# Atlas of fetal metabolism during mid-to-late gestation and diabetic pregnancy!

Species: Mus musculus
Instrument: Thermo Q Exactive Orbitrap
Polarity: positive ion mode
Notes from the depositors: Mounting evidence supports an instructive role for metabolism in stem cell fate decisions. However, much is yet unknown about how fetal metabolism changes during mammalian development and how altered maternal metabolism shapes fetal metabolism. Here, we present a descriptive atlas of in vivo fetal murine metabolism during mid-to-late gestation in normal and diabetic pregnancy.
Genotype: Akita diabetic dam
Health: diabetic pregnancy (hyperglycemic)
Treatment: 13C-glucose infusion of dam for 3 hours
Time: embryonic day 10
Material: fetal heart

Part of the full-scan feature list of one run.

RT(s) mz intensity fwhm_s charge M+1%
299 150.038 1.4e5 28 - -
299 118.050 1.4e5 25 - -
299 118.105 1.3e5 25 - -
299 140.034 1.2e5 47 - -
299 269.087 7.8e4 38 - -
299 150.081 6.8e4 31 - -
299 150.047 6.1e4 22 - -
299 184.063 5.6e4 31 - -
299 119.016 5.4e4 22 - -
299 144.080 4.3e4 40 - -
299 133.069 2.4e4 28 - -
299 341.096 2.3e4 28 - -
299 342.201 2.2e4 44 - -
299 245.149 2.1e4 34 - -
299 113.035 1.9e4 28 - -
302 343.188 3.9e5 57 1 13
302 154.072 1.8e5 34 - -
302 118.104 1.6e5 28 - -
302 155.045 1.1e5 56 - -
302 212.082 1.1e5 59 - -
302 146.060 7.7e4 31 - -
302 150.107 7.3e4 34 - -
302 284.098 7.3e4 53 - -
302 319.114 6.6e4 46 - -
302 656.146 6.6e4 49 - -
302 118.065 4.7e4 28 - -
302 136.042 3.7e4 25 - -
302 636.346 3.1e4 22 - -
305 114.055 3.4e5 37 1 8
305 213.123 2.1e5 75 - -
305 141.029 1.8e5 37 - -
305 543.233 7.0e4 19 - -
305 154.990 7.0e4 16 - -
305 312.094 6.8e4 25 - -
305 251.195 6.5e4 19 - -
305 165.065 6.4e4 31 - -
305 176.128 5.6e4 62 - -
305 303.154 5.3e4 34 - -
305 428.079 5.2e4 19 - -
305 82.989 4.6e4 12 - -
305 410.122 4.4e4 22 - -
305 339.057 3.7e4 31 - -
305 232.117 2.7e4 19 - -
305 159.091 2.6e4 25 - -
305 129.066 2.3e4 28 - -
308 132.065 4.1e5 34 1 15
308 261.084 2.1e5 19 - -
308 184.071 1.2e5 40 - -
308 532.190 9.8e4 15 - -
308 201.040 9.6e4 28 - -
308 634.165 7.7e4 40 - -
308 134.122 7.1e4 22 - -
308 167.045 7.0e4 40 - -
308 201.059 6.7e4 28 - -
308 383.216 5.8e4 81 - -
308 201.075 4.0e4 25 - -
308 121.039 3.9e4 34 - -
308 134.128 3.2e4 22 - -
308 316.161 3.1e4 56 - -
308 401.246 2.8e4 31 - -
308 561.189 2.7e4 13 - -
312 157.060 4.0e5 34 1 8
312 148.060 3.5e5 37 1 7
312 645.104 2.5e5 43 1 21
312 194.048 1.7e5 31 - -
312 119.070 1.6e5 37 - -
312 201.061 1.3e5 28 - -
312 212.105 1.2e5 31 - -
312 339.094 1.1e5 22 - -
312 201.086 1.1e5 40 - -
312 200.977 1.0e5 28 - -
312 205.081 9.0e4 50 - -
312 162.112 8.5e4 40 - -
312 212.104 7.6e4 69 - -
312 134.076 7.3e4 19 - -
312 165.031 6.9e4 34 - -
312 540.176 6.6e4 15 - -
312 246.109 5.3e4 19 - -
312 201.031 5.1e4 25 - -
312 450.095 4.8e4 40 - -
312 558.132 4.2e4 12 - -
312 201.012 3.9e4 22 - -
312 301.010 3.8e4 49 - -
312 201.124 3.7e4 34 - -
312 212.051 3.6e4 50 - -
312 185.055 3.3e4 18 - -
312 244.074 3.2e4 31 - -
312 266.087 3.2e4 53 - -
312 439.182 3.2e4 22 - -
312 336.086 3.1e4 15 - -
312 320.109 3.1e4 28 - -
312 134.096 2.9e4 12 - -
312 264.060 2.8e4 31 - -
312 231.062 2.6e4 22 - -
312 512.145 2.3e4 28 - -
312 294.180 2.1e4 19 - -
312 630.111 2.0e4 22 - -
315 371.156 3.6e5 40 1 17
315 623.123 2.6e5 34 1 24
315 239.007 2.0e5 43 - -
315 232.094 1.9e5 19 - -
315 412.138 1.4e5 34 - -
315 212.126 1.2e5 22 - -
315 390.131 1.2e5 44 1 24
315 439.052 9.7e4 34 - -
315 160.060 7.6e4 37 - -
315 82.989 7.5e4 25 - -
315 98.097 6.2e4 25 - -
315 501.054 6.1e4 37 - -
315 461.187 5.6e4 31 - -
315 212.115 5.0e4 65 - -
315 275.101 4.7e4 34 - -
315 653.090 4.2e4 34 - -
315 443.052 3.9e4 15 - -
315 639.087 3.6e4 34 - -
315 430.067 3.5e4 28 - -
315 420.196 3.3e4 47 - -
315 394.092 3.0e4 12 - -
315 839.132 2.9e4 22 - -
315 257.123 2.5e4 44 - -
315 406.180 2.5e4 34 - -
315 248.112 2.0e4 43 - -
318 116.107 2.8e5 28 - -
318 315.157 2.6e5 65 - -
318 212.059 1.7e5 43 - -
318 838.201 1.6e5 56 1 55
318 231.097 1.5e5 40 - -
318 201.020 1.5e5 34 - -
318 279.028 1.3e5 34 - -
318 409.081 1.2e5 28 - -
318 431.063 1.2e5 40 - -
318 295.128 1.1e5 43 1 22
318 101.060 1.0e5 34 - -
318 212.131 9.4e4 25 - -
318 201.064 5.7e4 22 - -
318 178.107 4.9e4 31 - -
318 135.114 4.4e4 25 - -
318 276.195 4.3e4 68 - -
318 483.044 4.3e4 31 - -
318 201.091 3.9e4 34 - -
318 408.086 3.4e4 28 - -
318 183.041 3.4e4 31 - -
318 382.091 3.3e4 34 - -
318 168.068 2.9e4 62 - -
318 238.128 2.7e4 40 - -
318 642.151 2.6e4 34 - -
318 515.201 2.3e4 22 - -
318 139.032 2.2e4 15 - -
318 284.133 2.1e4 34 - -
318 217.081 1.8e4 31 - -
321 348.140 3.7e5 25 1 12
321 72.081 3.3e5 9 - -
321 261.143 2.2e5 40 1 11
321 214.098 1.9e5 53 1 12
321 117.102 1.5e5 25 - -
321 204.086 1.5e5 40 - -
321 201.128 1.1e5 28 - -
321 505.325 9.2e4 28 - -
321 212.177 9.0e4 37 - -
321 134.159 7.4e4 28 - -
321 814.224 5.0e4 40 1 55
321 158.044 3.8e4 22 - -
321 213.111 3.1e4 49 - -
321 90.690 2.7e4 34 - -
321 421.199 2.5e4 31 - -
321 422.181 2.3e4 34 - -
321 192.086 2.3e4 15 - -
321 184.133 2.3e4 22 - -
321 220.154 2.3e4 18 - -
321 241.005 2.1e4 22 - -
324 258.119 1.8e5 31 1 14
324 175.071 1.8e5 34 - -
324 212.084 1.8e5 46 - -
324 244.092 1.8e5 28 - -
324 212.128 1.7e5 28 - -
324 282.082 1.6e5 37 1 14
324 134.134 9.2e4 28 - -
324 212.056 7.6e4 21 - -
324 212.111 7.3e4 37 - -
324 201.023 7.2e4 28 - -
324 318.191 7.2e4 19 - -
324 444.136 6.9e4 28 - -
324 212.072 6.6e4 40 - -
324 134.102 5.3e4 19 - -
324 212.108 5.2e4 34 - -
324 201.017 5.1e4 21 - -
324 218.113 5.0e4 43 - -
324 246.133 4.5e4 43 - -
324 359.183 4.5e4 22 - -
324 318.280 3.9e4 12 - -
324 327.007 3.8e4 133 - -
324 266.123 3.5e4 34 - -
324 525.164 3.0e4 12 - -
324 279.126 2.8e4 25 - -
324 284.142 2.7e4 25 - -
324 274.105 2.7e4 40 - -
324 281.112 2.7e4 37 - -
324 111.021 2.7e4 15 - -
324 171.137 2.4e4 28 - -
324 133.079 2.4e4 31 - -
